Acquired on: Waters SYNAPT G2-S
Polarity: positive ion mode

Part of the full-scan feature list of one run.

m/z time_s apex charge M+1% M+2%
734.534 1365 9.3e2 - - -
308.181 1365 8.9e2 - - -
787.601 1365 8.8e2 - - -
640.592 1365 6.6e2 - - -
814.611 1365 4.8e2 - - -
709.129 1365 4.6e2 - - -
452.607 1365 4.1e2 - - -
188.128 1365 4.0e2 - - -
184.169 1365 3.5e2 - - -
803.656 1370 1.0e3 1 54 -
748.545 1370 6.5e2 - - -
287.125 1370 5.6e2 - - -
750.516 1370 5.2e2 - - -
101.950 1370 4.5e2 - - -
815.637 1374 1.4e3 - - -
843.693 1374 1.1e3 - - -
832.691 1374 1.0e3 - - -
415.253 1374 7.6e2 - - -
567.331 1374 7.2e2 - - -
709.443 1374 6.9e2 - - -
600.465 1374 6.0e2 - - -
357.238 1374 6.0e2 - - -
679.440 1374 5.6e2 - - -
430.243 1374 5.0e2 - - -
556.440 1374 4.7e2 - - -
246.784 1374 4.5e2 - - -
717.508 1374 4.4e2 - - -
162.092 1374 4.2e2 - - -
621.357 1374 4.1e2 - - -
737.469 1374 3.9e2 - - -
268.163 1379 1.1e3 - - -
761.389 1379 9.0e2 - - -
837.600 1379 8.7e2 - - -
497.242 1379 7.0e2 - - -
789.614 1379 6.7e2 - - -
751.568 1379 5.3e2 - - -
234.185 1379 5.0e2 - - -
835.604 1379 4.9e2 - - -
294.927 1379 4.9e2 - - -
652.411 1379 4.8e2 - - -
